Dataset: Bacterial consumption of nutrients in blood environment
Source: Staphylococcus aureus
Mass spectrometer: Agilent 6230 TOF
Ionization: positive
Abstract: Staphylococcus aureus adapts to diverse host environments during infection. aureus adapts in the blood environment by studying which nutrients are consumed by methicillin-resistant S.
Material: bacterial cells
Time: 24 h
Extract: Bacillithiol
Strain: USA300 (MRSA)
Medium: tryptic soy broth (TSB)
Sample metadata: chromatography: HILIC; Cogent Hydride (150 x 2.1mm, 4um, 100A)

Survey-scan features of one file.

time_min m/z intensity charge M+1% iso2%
3.91 144.135 8.1e3 - - -
3.93 260.121 2.8e4 - - -
3.93 229.143 1.2e4 - - -
3.93 108.078 6.5e3 - - -
3.93 546.405 6.4e3 - - -
3.95 445.276 1.4e4 - - -
3.95 300.209 8.0e3 - - -
3.95 619.442 7.9e3 - - -
3.95 377.200 7.6e3 - - -
3.95 265.117 7.0e3 - - -
3.95 284.298 6.1e3 - - -
3.95 280.193 6.0e3 - - -
3.96 769.156 3.8e4 - - -
3.96 437.245 2.5e4 - - -
3.96 432.288 1.2e4 - - -
3.96 413.330 1.1e4 - - -
3.96 446.271 8.0e3 - - -
3.98 382.375 2.8e4 - - -
4.00 90.091 1.2e4 - - -
4.00 438.255 5.8e3 - - -
4.01 450.435 5.9e3 - - -
4.03 657.032 1.3e4 - - -
4.03 381.228 8.0e3 - - -
4.03 324.201 6.6e3 - - -
4.05 349.184 2.7e4 - - -
4.05 322.190 1.7e4 - - -
4.05 403.215 6.2e3 - - -
4.06 349.143 4.6e4 - - -
4.06 473.350 1.2e4 - - -
4.06 839.457 9.0e3 - - -
4.06 579.540 6.4e3 - - -
4.06 297.137 6.0e3 - - -
4.08 207.066 7.7e3 - - -
4.08 431.252 5.9e3 - - -
4.10 440.230 2.5e4 1 39 -
4.10 310.120 9.7e3 - - -
4.10 355.233 8.6e3 - - -
4.10 486.288 6.2e3 - - -
4.10 408.314 6.2e3 - - -
4.11 823.220 2.3e4 - - -
4.11 532.400 2.3e4 - - -
4.11 296.141 2.0e4 - - -
4.11 422.406 1.6e4 1 34 -
4.11 782.499 9.0e3 - - -
4.11 827.216 7.3e3 - - -
4.11 291.028 6.2e3 - - -
4.13 486.457 8.0e3 - - -
4.13 276.273 7.9e3 - - -
4.13 269.046 7.2e3 - - -
4.13 541.315 6.3e3 - - -
4.13 316.310 5.9e3 - - -
4.15 365.176 1.4e4 - - -
4.15 304.138 6.1e3 - - -
4.16 250.100 3.9e4 - - -
4.16 251.109 8.0e3 - - -
4.16 144.132 6.1e3 - - -
4.18 370.226 3.2e4 - - -
4.18 620.406 3.2e4 1 38 -
4.18 598.422 1.5e4 1 38 -
4.18 87.055 1.1e4 - - -
4.18 589.439 8.8e3 - - -
4.18 394.236 8.7e3 - - -
4.18 432.176 7.4e3 - - -
4.18 512.413 5.8e3 - - -
4.20 478.314 1.6e4 - - -
4.20 69.044 1.2e4 - - -
4.20 113.107 1.0e4 - - -
4.21 82.945 1.5e4 - - -
4.21 771.153 1.2e4 - - -
4.21 325.232 8.5e3 - - -
4.23 773.531 1.1e4 - - -
4.23 479.308 7.5e3 - - -
4.23 381.232 7.4e3 - - -
4.25 612.488 3.2e4 1 42 24
4.25 781.499 2.0e4 - - -
4.25 302.291 6.1e3 - - -
4.25 333.182 6.1e3 - - -
4.26 182.018 1.0e4 - - -
4.26 488.277 6.3e3 - - -
4.26 295.213 6.2e3 - - -
4.26 351.227 6.0e3 - - -
4.28 272.265 1.4e4 - - -
4.28 174.151 7.0e3 - - -
4.28 265.119 5.8e3 - - -
4.30 163.004 2.3e4 - - -
4.30 768.161 1.7e4 - - -
4.30 172.131 1.4e4 - - -
4.30 184.091 1.2e4 - - -
4.30 969.423 1.2e4 - - -
4.30 795.519 7.3e3 - - -
4.30 488.370 6.9e3 - - -
4.30 280.145 6.4e3 - - -
4.30 527.857 5.9e3 - - -
4.31 220.090 2.3e4 - - -
4.31 219.102 1.2e4 - - -
4.31 143.072 8.7e3 - - -
4.31 394.241 8.6e3 - - -
4.31 496.211 8.3e3 - - -
4.31 208.087 5.9e3 - - -
4.33 180.020 2.8e4 - - -
4.33 413.318 1.1e4 - - -
4.33 497.228 1.1e4 - - -
4.33 553.220 9.9e3 - - -
4.33 371.234 9.5e3 - - -
4.33 580.338 8.1e3 - - -
4.35 387.156 1.2e4 - - -
4.35 170.154 1.1e4 - - -
4.35 148.093 7.0e3 - - -
4.36 262.137 1.8e4 - - -
4.36 245.122 1.4e4 - - -
4.36 136.066 1.3e4 - - -
4.36 437.243 9.3e3 - - -
4.36 578.391 8.3e3 - - -
4.36 552.225 7.1e3 - - -
4.36 430.392 6.7e3 - - -
4.38 481.272 1.9e4 - - -
4.38 386.167 1.9e4 - - -
4.38 133.129 1.1e4 - - -
4.38 288.292 7.4e3 - - -
4.38 520.343 7.2e3 - - -
4.38 388.255 6.6e3 - - -
4.40 283.134 2.3e4 - - -
4.41 480.175 2.5e4 1 28 -
4.41 356.146 1.8e4 - - -
4.41 339.132 1.6e4 - - -
4.41 464.201 1.1e4 - - -
4.41 646.232 8.5e3 - - -
4.41 458.386 8.2e3 - - -
4.43 453.350 5.3e4 1 30 -
4.43 478.324 1.3e4 - - -
4.43 470.375 6.9e3 - - -
4.43 436.220 6.6e3 - - -
4.43 538.382 5.9e3 - - -
4.45 220.174 2.0e4 - - -
4.45 580.350 7.1e3 - - -
4.48 465.261 9.3e3 - - -
4.48 423.234 7.0e3 - - -
4.50 466.431 1.5e4 1 39 -
4.50 549.085 1.3e4 - - -
4.50 413.329 1.1e4 - - -
4.50 747.504 7.8e3 - - -
4.50 176.096 7.3e3 - - -
4.50 296.133 6.3e3 - - -
4.51 322.243 8.2e3 - - -
4.51 324.332 5.9e3 - - -
4.53 99.041 8.2e3 - - -
4.53 142.095 6.4e3 - - -
4.53 387.146 6.3e3 - - -
4.53 103.089 6.0e3 - - -
4.55 270.322 2.2e4 - - -
4.55 312.118 1.8e4 - - -
4.55 148.045 1.4e4 - - -
4.55 437.235 1.1e4 - - -
4.55 197.036 1.0e4 - - -
4.56 284.204 1.3e4 - - -
4.56 488.366 8.0e3 - - -
4.60 298.353 2.4e4 1 26 -
4.60 144.173 9.6e3 - - -
4.60 510.289 8.5e3 - - -
4.60 689.500 8.0e3 - - -
4.60 356.356 7.0e3 - - -
4.60 318.243 6.8e3 - - -
4.60 320.249 6.6e3 - - -
4.60 381.195 6.0e3 - - -
4.61 358.987 4.1e4 1 16 -
4.61 185.118 1.8e4 - - -
4.61 957.347 1.1e4 - - -
4.61 123.972 6.2e3 - - -
4.61 83.049 6.1e3 - - -
4.61 295.214 5.9e3 - - -
4.63 80.948 4.0e4 - - -
4.63 202.220 2.4e4 - - -
4.63 512.472 2.3e4 1 33 -
4.63 416.052 1.4e4 - - -
4.63 425.206 6.1e3 - - -
4.65 376.293 9.7e3 - - -
4.65 242.289 7.0e3 - - -
4.66 399.248 7.7e3 - - -
4.66 222.189 7.1e3 - - -
4.66 358.232 6.8e3 - - -
4.68 173.081 3.0e4 - - -
4.68 605.147 8.0e3 - - -
4.70 110.058 2.5e4 - - -
4.70 318.245 7.9e3 - - -
4.70 284.334 6.1e3 - - -
4.71 412.383 1.4e4 - - -
4.71 472.115 7.7e3 - - -
4.73 360.985 2.8e4 - - -
4.73 144.984 2.3e4 - - -
4.73 310.317 9.1e3 - - -
4.73 83.053 9.0e3 - - -
4.73 419.045 8.1e3 - - -
4.73 456.076 7.9e3 - - -
4.73 192.039 6.6e3 - - -
4.73 327.212 6.5e3 - - -
4.75 147.074 3.4e4 - - -
4.75 402.364 2.2e4 - - -
4.75 146.982 1.1e4 - - -
4.75 132.052 7.0e3 - - -
4.76 472.297 4.4e4 - - -
4.76 108.042 3.8e4 - - -
4.76 484.442 3.0e4 1 35 -
4.76 341.266 1.4e4 - - -
4.76 525.292 1.4e4 - - -
4.76 473.325 1.2e4 - - -
4.76 494.280 1.2e4 - - -
4.76 386.303 8.3e3 - - -
4.76 458.384 8.0e3 - - -
4.76 563.263 7.1e3 - - -
4.78 80.049 4.2e4 - - -
4.78 305.165 3.5e4 - - -
4.78 173.033 3.5e4 - - -
4.78 182.122 2.0e4 - - -
4.78 257.175 1.6e4 - - -
4.78 371.321 6.4e3 - - -
4.80 155.069 2.2e4 - - -
4.80 340.252 8.8e3 - - -
4.80 365.194 7.5e3 - - -
4.80 364.193 6.4e3 - - -
4.80 371.226 6.2e3 - - -
4.81 103.130 1.9e4 - - -
4.81 245.134 1.4e4 - - -
4.81 685.438 6.8e3 - - -
4.81 319.246 5.9e3 - - -
4.83 302.312 2.7e4 1 21 -
4.83 549.085 2.6e4 1 20 21
4.83 508.223 2.5e4 - - -
4.83 330.342 1.2e4 - - -
4.83 367.145 9.9e3 - - -
4.83 340.256 9.2e3 - - -
4.83 726.466 7.0e3 - - -
4.83 198.866 5.8e3 - - -
4.85 132.004 3.7e4 - - -
4.85 141.088 2.8e4 - - -
4.85 111.044 1.8e4 - - -
4.85 274.222 6.8e3 - - -
4.86 417.047 4.3e4 - - -
4.86 121.974 1.6e4 - - -
4.86 138.991 1.2e4 - - -
4.86 437.244 1.1e4 - - -
4.86 199.132 7.5e3 - - -
4.86 400.014 7.5e3 - - -
4.86 408.322 7.3e3 - - -
4.86 384.353 6.7e3 - - -
4.86 451.214 6.4e3 - - -
4.86 216.928 6.3e3 - - -
4.88 312.116 3.9e4 1 21 -
4.88 349.188 2.5e4 - - -
4.88 207.066 1.6e4 - - -
4.88 320.212 8.4e3 - - -
4.88 208.091 7.3e3 - - -
4.88 372.131 7.0e3 - - -
4.88 403.367 6.4e3 - - -
4.90 536.291 1.2e4 1 36 -
4.90 408.194 7.7e3 - - -
4.90 958.350 7.3e3 - - -
4.90 187.095 6.9e3 - - -
4.90 129.046 6.6e3 - - -
4.91 150.129 4.0e4 - - -
4.91 425.191 9.1e3 - - -
4.91 242.135 9.0e3 - - -
4.91 247.223 8.5e3 - - -
4.91 320.259 6.8e3 - - -
4.91 244.269 6.5e3 - - -
4.93 355.288 3.4e4 1 26 -
4.93 412.154 1.8e4 1 31 -
4.93 393.216 1.4e4 - - -
4.93 284.336 1.1e4 - - -
4.93 425.198 7.1e3 - - -
4.93 743.479 6.3e3 - - -
4.93 532.292 6.3e3 - - -
4.95 158.967 1.0e4 - - -
4.95 407.339 9.2e3 - - -
4.95 466.314 6.1e3 - - -
4.95 431.172 6.0e3 - - -
4.96 202.221 5.0e4 1 15 -
4.96 190.050 4.3e4 - - -
4.96 125.060 2.8e4 - - -
4.96 169.087 2.3e4 - - -
4.96 372.252 1.4e4 - - -
4.96 200.241 1.3e4 - - -
4.96 520.349 1.0e4 - - -
4.96 393.300 6.7e3 - - -
4.96 280.145 6.4e3 - - -
4.98 65.019 5.4e4 - - -
4.98 596.274 2.5e4 1 37 -
4.98 371.125 2.3e4 - - -
4.98 574.292 2.1e4 1 33 -
4.98 358.244 1.5e4 - - -
4.98 421.242 1.4e4 - - -
4.98 314.240 1.3e4 - - -
4.98 598.376 1.1e4 1 41 -
4.98 473.349 9.8e3 - - -
5.00 1001.370 1.4e4 1 66 -
5.00 418.050 8.7e3 - - -
5.00 522.321 6.5e3 - - -
5.00 359.241 6.5e3 - - -
5.00 360.330 6.2e3 - - -
5.01 214.258 2.4e4 - - -
5.01 206.090 2.0e4 - - -
5.01 230.253 1.4e4 - - -
5.01 429.171 1.3e4 - - -
5.01 538.400 1.1e4 - - -
5.01 258.042 8.3e3 - - -
5.01 165.001 7.6e3 - - -
5.01 381.140 7.0e3 - - -
5.03 138.054 3.6e4 - - -
5.03 149.021 2.5e4 - - -
5.03 127.074 1.9e4 - - -
5.03 97.022 1.4e4 - - -
5.03 247.103 1.3e4 - - -
5.03 184.100 8.3e3 - - -
5.05 559.523 4.1e4 1 39 -
5.05 406.336 2.9e4 - - -
5.05 288.296 2.3e4 1 20 -
5.05 264.116 1.0e4 - - -
5.05 108.077 8.3e3 - - -
5.05 472.271 7.3e3 - - -
5.05 488.366 6.2e3 - - -
5.05 338.161 6.1e3 - - -
5.06 104.107 1.5e4 - - -
5.06 539.326 7.6e3 - - -
5.08 309.140 9.5e3 - - -
5.08 389.143 7.5e3 - - -
5.08 184.208 6.4e3 - - -
5.08 388.259 6.2e3 - - -
5.08 450.185 6.2e3 - - -
5.10 435.207 2.5e4 - - -
5.10 228.142 1.6e4 - - -
5.10 322.197 9.0e3 - - -
5.10 326.155 9.0e3 - - -
5.10 250.184 8.3e3 - - -
5.10 310.208 8.1e3 - - -
5.10 381.195 6.9e3 - - -
5.10 524.381 6.5e3 - - -
5.10 479.279 5.9e3 - - -
5.11 83.056 1.1e4 - - -
5.11 136.129 9.9e3 - - -
5.11 399.252 8.6e3 - - -
5.11 419.163 8.1e3 - - -
5.11 364.185 7.2e3 - - -
5.11 295.211 6.2e3 - - -
5.13 87.091 2.2e4 - - -
5.13 257.119 1.6e4 - - -
5.13 264.200 6.4e3 - - -
5.13 359.134 5.8e3 - - -
5.13 420.273 5.8e3 - - -
5.15 325.097 1.6e4 - - -
5.15 225.149 9.1e3 - - -
5.15 436.214 8.1e3 - - -
5.15 260.172 6.0e3 - - -
5.15 640.276 5.9e3 - - -
5.16 232.086 5.1e4 1 13 -
5.16 210.113 1.8e4 - - -
5.16 88.109 1.6e4 - - -
5.16 192.176 1.2e4 - - -
5.16 399.206 1.1e4 - - -
5.16 178.130 9.3e3 - - -
5.16 242.256 7.0e3 - - -
5.18 198.124 1.7e4 - - -
5.18 228.273 1.7e4 - - -
5.18 133.130 1.2e4 - - -
5.18 222.120 1.1e4 - - -
5.18 191.144 8.0e3 - - -
5.18 281.124 6.0e3 - - -
5.20 418.265 9.2e3 - - -
5.20 562.247 7.5e3 - - -
5.20 559.355 7.0e3 - - -
5.20 377.213 6.5e3 - - -
5.20 235.150 6.3e3 - - -
5.20 488.370 6.3e3 - - -
5.20 107.048 6.1e3 - - -
5.20 130.091 5.9e3 - - -
5.21 196.101 1.1e4 - - -
5.21 144.167 9.5e3 - - -
5.21 401.213 8.6e3 - - -
5.21 436.219 8.1e3 - - -
5.21 403.210 7.1e3 - - -
5.21 444.265 6.9e3 - - -
5.21 232.210 6.4e3 - - -
5.21 451.221 5.9e3 - - -
5.21 320.245 5.8e3 - - -
5.23 537.399 2.7e4 - - -
5.23 1073.715 2.5e4 1 65 -
5.23 381.256 2.0e4 - - -
5.23 142.091 1.6e4 - - -
5.23 569.315 1.0e4 - - -
5.23 203.158 9.2e3 - - -
5.23 494.207 8.5e3 - - -
5.23 588.557 6.1e3 - - -
5.25 339.214 2.9e4 - - -
5.25 561.237 1.9e4 - - -
5.25 318.304 1.0e4 - - -
5.25 188.074 9.6e3 - - -
5.25 340.224 9.1e3 - - -
5.25 824.313 8.5e3 - - -
5.25 184.089 8.3e3 - - -
5.25 244.216 7.6e3 - - -
5.25 356.281 7.2e3 - - -
5.25 365.203 7.1e3 - - -
